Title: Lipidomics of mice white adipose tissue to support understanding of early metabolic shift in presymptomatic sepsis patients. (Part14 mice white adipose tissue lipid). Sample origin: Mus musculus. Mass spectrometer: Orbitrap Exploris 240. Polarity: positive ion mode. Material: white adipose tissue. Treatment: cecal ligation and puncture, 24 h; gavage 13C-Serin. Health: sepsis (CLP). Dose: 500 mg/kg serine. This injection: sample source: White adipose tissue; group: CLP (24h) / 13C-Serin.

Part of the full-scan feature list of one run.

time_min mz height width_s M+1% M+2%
2.04 501.342 1.0e6 3 41 -
2.04 442.316 9.7e5 3 - -
2.11 528.426 5.1e6 4 33 7
2.11 500.395 3.5e6 4 27 -
2.11 477.319 2.1e6 4 31 -
2.11 514.411 1.2e6 4 30 -
2.11 493.293 7.5e5 3 31 -
2.12 472.363 3.8e6 5 31 6
2.12 201.112 2.8e6 5 13 -
2.14 500.430 9.3e5 5 30 -
2.15 327.289 2.1e6 7 24 -
2.16 685.578 3.2e6 6 - -
2.16 466.316 1.8e6 4 28 6
2.16 683.544 1.1e6 4 24 -
2.17 415.237 4.1e6 6 22 3
2.17 515.396 3.1e6 3 57 -
2.17 713.512 2.2e6 4 43 11
2.17 313.274 2.0e6 5 20 -
2.17 714.473 1.9e6 4 38 14
2.17 331.284 1.2e6 5 29 -
2.17 685.521 1.1e6 4 30 -
2.17 735.485 1.0e6 4 46 28
2.17 762.504 7.6e5 3 45 -
2.17 1037.772 7.2e5 3 50 22
2.19 707.503 3.1e6 6 43 16
2.19 690.533 2.7e6 6 - -
2.19 532.340 1.7e6 4 36 -
2.22 472.363 4.3e6 4 28 -
2.22 201.112 3.0e6 4 11 -
2.22 714.605 2.2e6 3 44 11
2.22 500.395 1.5e6 4 32 -
2.22 742.637 1.3e6 4 43 -
2.23 528.426 2.6e6 4 39 -
2.23 228.196 1.1e6 3 14 -
2.23 408.308 7.5e5 4 26 -
2.24 355.070 2.1e6 4 30 18
2.24 431.384 1.2e6 4 24 -
2.25 442.389 7.2e5 5 40 -
2.28 540.124 8.7e5 6 44 26
2.36 424.415 4.1e6 4 30 5
2.36 554.442 1.7e6 5 35 11
2.36 481.353 8.2e5 4 29 7
2.36 498.379 7.9e5 5 31 -
2.39 466.426 1.9e6 4 32 5
2.41 225.185 7.4e5 4 15 -
2.43 429.089 1.6e6 5 40 23
2.44 459.416 7.1e5 4 32 -
2.47 484.436 2.9e6 4 33 5
2.47 483.368 8.9e5 4 29 -
2.51 660.484 8.1e5 5 42 12
2.53 421.195 2.1e6 4 30 3
2.53 554.442 1.3e6 4 38 -
2.53 498.379 7.7e5 4 27 -
2.54 556.458 1.9e6 9 37 -
2.54 500.395 9.5e5 5 29 -
2.54 542.442 7.6e5 8 35 -
2.56 534.355 3.1e6 5 31 6
2.59 547.402 1.4e6 3 35 9
2.61 447.099 7.4e5 4 37 25
2.63 419.313 7.6e5 4 25 -
2.65 410.399 2.0e6 5 29 4
2.68 328.321 2.8e6 5 22 3
2.71 459.383 7.5e5 5 37 6
2.73 297.279 1.1e6 4 19 -
2.74 530.376 2.9e6 4 34 6
2.74 457.287 2.0e6 4 31 5
2.74 389.262 9.7e5 5 29 -
2.75 658.444 7.3e5 5 38 10
2.77 255.195 3.8e6 5 14 -
2.77 550.483 3.1e6 4 40 8
2.77 522.452 2.6e6 4 34 8
2.77 237.185 1.4e6 4 19 -
2.77 536.468 1.1e6 4 35 8
2.77 515.350 8.6e5 4 42 10
2.78 456.361 8.5e5 5 33 7
2.79 421.195 1.2e6 5 26 -
2.86 295.300 1.8e6 4 20 -
2.89 379.319 1.0e6 3 - -
2.92 684.258 1.9e6 5 - -
2.92 390.112 1.5e6 4 - -
2.92 630.262 1.2e6 6 - -
2.92 672.205 9.4e5 5 - -
2.92 268.978 8.0e5 5 - -
2.93 649.124 6.4e6 5 60 53
2.93 670.242 5.8e6 5 69 45
2.93 225.061 3.8e6 4 - -
2.93 224.062 3.8e6 5 18 -
2.93 389.112 3.4e6 5 - -
2.93 633.151 3.4e6 4 55 43
2.93 225.043 1.9e6 5 - -
2.93 241.074 1.7e6 5 - -
2.93 297.083 1.2e6 4 - -
2.93 429.089 1.1e6 5 - -
2.93 655.207 9.4e5 5 - -
2.93 562.402 9.4e5 5 - -
2.93 227.450 8.5e5 5 - -
2.94 642.210 2.7e6 5 46 40
2.94 203.086 2.5e6 3 - -
2.94 299.062 1.6e6 5 - -
2.94 227.022 8.6e5 4 - -
2.94 359.029 7.1e5 5 - -
2.95 685.259 1.2e6 5 59 -
3.01 312.363 9.8e5 5 19 -
3.01 742.637 8.0e5 3 50 -
3.01 433.329 7.0e5 4 28 -
3.03 747.592 4.7e6 3 42 11
3.03 763.566 1.3e6 3 49 18
3.03 443.268 1.3e6 4 28 -
3.03 746.596 9.7e5 3 - -
3.04 588.418 5.6e6 4 39 8
3.04 214.918 9.1e5 4 - -
3.04 537.310 8.5e5 4 38 -
3.05 548.371 2.1e6 4 34 7
3.05 211.206 9.2e5 5 13 -
3.09 510.452 7.5e5 5 35 -
3.11 487.376 5.4e6 4 33 6
3.11 319.263 1.7e6 4 23 -
3.12 447.383 3.9e6 5 34 5
3.12 560.371 3.2e6 5 28 7
3.12 482.422 1.1e6 6 30 -
3.14 475.342 1.4e6 3 36 -
3.14 517.345 9.9e5 4 26 -
3.14 355.321 8.2e5 3 26 -
3.14 684.460 8.0e5 7 47 -
3.15 801.576 6.7e6 4 50 15
3.15 557.443 4.8e6 3 60 -
3.15 739.606 4.0e6 3 44 -
3.15 443.268 3.4e6 6 21 4
3.15 763.566 3.1e6 5 42 14
3.15 741.640 2.8e6 5 - -
3.15 769.575 2.6e6 5 42 12
3.15 359.316 2.4e6 4 25 -
3.15 341.305 2.3e6 4 21 -
3.15 770.535 2.3e6 4 52 17
3.15 736.598 1.7e6 3 88 -
3.15 791.548 1.3e6 3 45 32
3.15 818.567 1.1e6 3 42 -
3.15 741.582 1.1e6 4 48 14
3.15 397.272 1.1e6 3 32 -
3.15 497.324 8.5e5 3 42 -
3.16 746.596 2.4e6 6 - -
3.16 487.340 1.3e6 4 36 -
3.16 482.385 8.9e5 3 33 -
3.17 503.330 1.1e6 4 36 -
3.18 229.180 4.1e6 3 14 -
3.18 477.355 2.4e6 4 35 -
3.18 479.371 2.0e6 3 26 -
3.18 423.347 7.5e5 7 28 -
3.18 435.383 7.4e5 3 25 -
3.19 798.699 7.8e5 7 53 -
3.19 528.462 7.1e5 3 36 -
3.20 614.143 2.9e6 5 53 40
3.21 465.319 1.1e6 3 24 -
3.21 772.464 1.1e6 4 59 23
3.21 716.401 1.0e6 6 48 -
3.22 401.303 1.2e6 3 26 -
3.23 429.089 1.1e6 4 46 25
3.23 424.379 1.1e6 3 - -
3.23 550.236 1.1e6 3 42 -
3.23 658.204 8.1e5 2 - -
3.24 464.373 1.5e6 3 38 -
3.24 403.278 1.2e6 4 26 -
3.24 357.300 1.0e6 3 25 -
3.24 510.452 8.3e5 4 51 -
3.26 391.284 6.6e6 3 28 -
3.26 626.589 2.0e6 3 35 -
3.26 595.136 1.1e6 3 - -
3.26 523.097 8.4e5 3 53 38
3.26 440.337 8.2e5 7 24 -
3.26 596.136 7.3e5 3 - -
3.27 447.099 2.4e6 4 38 23
3.27 514.411 1.3e6 3 30 -
3.27 279.159 8.7e5 3 - -
3.28 503.107 2.2e6 4 46 31
3.28 202.078 2.2e6 9 - -
3.28 778.211 7.9e5 3 59 55
3.29 396.347 4.4e6 4 28 -
3.29 611.168 1.2e6 3 - -
3.29 744.468 9.1e5 3 61 -
3.29 612.169 8.2e5 3 52 -
3.29 229.216 8.2e5 6 - -
3.29 736.491 7.7e5 4 49 -
3.30 452.410 1.5e6 3 27 -
3.30 630.196 1.2e6 5 41 -
3.30 521.117 9.7e5 3 53 39
3.33 430.389 4.8e6 4 30 5
3.33 409.271 4.7e6 4 26 7
3.33 241.180 3.0e6 3 16 -
3.33 763.606 3.0e6 3 54 14
3.33 388.342 2.3e6 4 24 -
3.33 414.358 7.5e5 3 25 -
3.34 529.344 8.1e5 4 37 -
3.34 602.432 7.6e5 4 37 -
3.35 381.336 6.5e6 3 27 3
3.35 398.363 4.9e6 3 26 -
3.35 454.426 1.4e6 4 35 -
3.35 375.287 8.4e5 3 23 -
3.35 516.426 7.7e5 3 39 -
3.35 212.209 7.7e5 7 - -
3.36 588.447 1.6e6 3 40 -
3.36 401.303 1.6e6 9 - -
3.36 426.395 1.4e6 4 32 -
3.38 424.379 1.7e6 5 31 -
3.38 438.394 7.1e5 6 29 -
3.39 207.174 1.5e6 5 - -
3.40 452.446 3.4e6 4 31 5
3.41 435.308 8.5e5 4 29 -
3.43 371.101 4.8e6 3 28 15
3.43 478.178 4.0e6 3 41 27
3.43 209.190 1.1e6 4 14 -
3.43 297.082 9.0e5 4 18 14
3.43 463.376 8.8e5 3 34 -
3.43 201.112 7.9e5 6 12 -
3.43 423.383 7.8e5 3 - -
3.45 562.387 2.6e6 5 31 8
3.45 521.118 8.7e5 3 43 26
3.45 593.158 8.6e5 4 49 -
3.46 630.172 3.8e6 3 55 45
3.46 538.145 1.6e6 3 48 28
3.46 595.135 9.9e5 3 56 41
3.46 635.128 7.4e5 3 53 37
3.47 658.204 1.4e6 3 67 43
3.47 712.491 7.5e5 4 47 12
3.47 756.505 7.4e5 3 49 14
3.50 450.394 2.7e6 4 31 -
3.50 422.363 2.1e6 4 29 -
3.50 377.305 1.9e6 4 29 -
3.50 399.287 1.9e6 4 27 -
3.50 436.379 9.4e5 4 32 -
3.50 394.331 7.2e5 4 25 -
3.51 570.475 7.7e5 3 37 -
3.52 512.467 2.1e6 5 35 -
3.52 558.407 1.7e6 4 40 -
3.52 485.318 1.2e6 3 32 -
3.52 514.411 8.5e5 3 40 -
3.53 401.303 2.3e6 5 26 -
3.53 452.410 2.1e6 3 36 -
3.53 209.190 1.8e6 4 15 -
3.53 734.476 1.2e6 4 42 -
3.53 396.347 1.2e6 4 25 -
3.53 438.395 8.8e5 3 24 -
3.53 778.537 8.2e5 5 51 16
3.54 424.379 2.6e6 3 29 -
3.54 426.395 2.0e6 3 24 -
3.54 454.353 9.6e5 7 29 -
3.54 454.426 7.9e5 4 35 -
3.54 752.520 7.7e5 5 47 -
3.54 440.410 7.3e5 5 29 -
3.55 398.363 3.9e6 4 29 4
3.55 403.318 3.2e6 5 28 -
3.55 419.292 8.6e5 4 33 -
3.56 546.407 5.9e6 4 35 8
3.56 473.318 4.5e6 4 33 7
3.57 584.452 2.1e6 4 41 11
3.57 368.425 1.6e6 5 29 -
3.58 786.507 3.3e6 7 51 15
3.58 459.420 1.1e6 5 35 -
3.58 566.176 1.0e6 4 47 30
3.58 299.062 1.0e6 5 19 14
3.58 237.185 8.6e5 4 17 -
3.59 540.499 1.9e6 4 37 7
3.59 736.491 9.0e5 5 49 18
3.59 467.410 8.5e5 4 28 -
3.60 526.483 7.6e5 4 27 -
3.63 686.476 2.3e6 5 43 15
3.64 362.298 3.5e6 4 44 -
3.64 694.417 1.1e6 4 47 10
3.65 663.507 9.9e5 5 45 9
3.66 562.402 4.1e6 3 35 -
3.66 489.313 2.1e6 3 32 -
3.66 534.371 8.5e5 3 24 -
3.67 510.452 7.2e5 7 42 -
3.68 514.411 1.2e6 3 42 -
3.68 570.474 1.0e6 4 42 -
3.69 560.423 4.2e6 4 36 9
3.69 546.407 3.1e6 4 38 -
3.69 497.258 2.6e6 4 31 10
3.69 934.624 2.3e6 3 69 19
3.69 502.345 1.9e6 4 33 -
3.69 403.240 1.8e6 4 25 -
3.69 424.379 1.3e6 4 33 -
3.69 490.344 8.2e5 3 34 -
3.69 939.578 7.9e5 3 64 -
3.70 456.368 1.7e6 3 - -
3.70 754.538 1.6e6 4 56 -
3.71 407.352 7.2e5 9 - -
3.71 461.324 7.1e5 3 - -
3.73 710.475 1.5e6 4 40 -
3.74 580.434 3.4e6 5 27 -
3.74 429.089 2.6e6 4 37 -
3.74 519.139 1.5e6 4 - -
3.74 484.401 8.1e5 4 - -
3.75 723.142 5.9e6 5 52 43
3.75 223.064 4.8e6 4 - -
3.75 315.093 4.3e6 4 19 -
3.75 355.070 3.6e6 4 34 26
3.75 707.169 3.1e6 5 56 53
3.75 203.086 3.0e6 5 - -
3.75 703.150 2.7e6 4 - -
3.75 297.082 2.6e6 4 - -
3.75 716.228 2.4e6 3 64 30
3.75 704.147 2.2e6 4 - -
3.75 463.131 2.2e6 4 33 -
3.75 729.225 2.1e6 4 - -
3.75 299.062 1.9e6 5 - -
3.75 359.028 1.3e6 3 - -
3.75 225.043 1.3e6 3 - -
3.75 227.452 8.4e5 5 - -
3.75 746.223 7.5e5 5 - -
3.76 743.240 1.4e6 3 - -
3.76 543.401 9.5e5 4 - -
3.76 227.448 7.3e5 4 - -
3.77 593.158 5.5e6 5 51 38
3.77 447.308 1.4e6 5 - -
3.77 442.353 1.3e6 5 - -
3.78 628.194 3.3e6 6 49 33
3.78 412.379 1.8e6 9 36 -
3.78 463.282 1.2e6 6 - -
3.79 395.352 1.6e6 4 28 -
3.79 656.227 1.2e6 5 - -
3.79 417.334 9.6e5 12 - -
3.79 521.118 7.2e5 3 - -
3.80 596.488 8.1e5 3 48 -
3.81 762.507 2.9e6 7 50 15
3.81 505.386 1.3e6 3 39 -
3.81 528.462 1.2e6 3 35 -
3.81 556.494 1.1e6 3 36 -
3.81 728.522 7.7e5 5 - -
3.82 544.391 1.3e6 6 35 -
3.82 424.379 1.1e6 6 - -
3.82 257.211 1.0e6 4 19 -
3.84 440.410 6.0e6 5 32 5
3.84 419.292 4.4e6 4 26 7
3.84 499.334 4.2e6 6 43 6
3.84 207.174 1.5e6 4 14 -
3.84 783.647 1.5e6 3 50 -
3.84 391.321 7.2e5 3 30 -
3.84 464.410 7.1e5 6 40 -
3.86 354.409 1.2e6 5 24 -
3.88 225.221 1.1e6 6 13 -
3.89 393.336 2.9e6 4 27 -
3.89 438.395 1.2e6 4 25 -
3.89 415.318 1.1e6 4 27 -
3.89 466.426 8.8e5 4 36 -
3.89 363.326 7.6e5 4 24 -
3.92 338.342 6.5e6 4 22 3
3.92 675.677 1.9e6 3 48 11
3.93 340.394 2.2e6 4 27 4
3.93 560.423 1.3e6 4 38 -
3.93 487.334 7.9e5 4 43 -
3.95 688.162 2.4e6 5 63 54
3.95 449.324 7.2e5 5 23 -
3.97 738.507 3.5e6 6 43 12
3.97 543.402 2.6e6 5 33 -
3.97 538.447 1.6e6 5 33 -
3.97 594.509 1.4e6 5 39 -
3.97 732.496 7.7e5 9 54 -
3.97 447.383 7.0e5 7 29 -
3.98 295.227 1.3e6 5 22 -
3.98 566.478 1.2e6 5 38 -
3.99 435.308 8.0e5 4 29 -
3.99 421.288 7.6e5 4 30 -
4.00 540.426 1.8e6 4 35 -
4.00 596.489 1.3e6 4 37 -
4.01 393.336 1.1e6 4 25 -
4.01 201.112 8.0e5 5 - -
4.02 383.352 4.8e6 5 27 -
4.02 764.522 3.3e6 5 51 14
4.02 400.379 2.3e6 4 24 -
4.02 734.510 1.4e6 4 44 9
4.02 456.441 1.2e6 5 44 -
4.02 405.334 1.2e6 6 - -
4.02 503.407 9.2e5 5 26 -
4.02 412.379 9.1e5 5 31 -
4.02 786.504 8.4e5 3 58 -
4.03 586.438 5.9e6 5 39 10
4.03 505.387 4.9e6 5 36 -
4.03 507.402 4.7e6 4 31 6
4.03 513.349 4.4e6 5 37 -
4.03 556.494 3.1e6 3 35 -
4.03 528.462 2.5e6 3 37 -
4.03 500.431 2.0e6 3 34 -
4.03 515.372 1.8e6 3 34 -
4.03 530.479 1.8e6 3 32 -
4.03 483.404 1.7e6 4 37 -
4.03 225.221 1.6e6 4 16 -
4.03 510.416 1.5e6 4 34 -
4.03 545.418 1.4e6 4 32 -
4.03 463.415 1.2e6 4 - -
4.03 421.368 9.9e5 4 33 24
4.03 428.410 9.8e5 6 31 -
4.03 523.377 8.0e5 4 30 -
4.03 705.195 7.8e5 3 - -
4.03 558.509 7.1e5 4 38 -
4.03 544.494 7.0e5 4 32 -
4.04 521.360 1.3e6 5 31 -
4.04 542.478 1.2e6 3 33 -
4.04 669.155 1.0e6 4 59 53
4.04 730.538 7.9e5 9 50 -
4.04 558.405 7.2e5 4 37 -
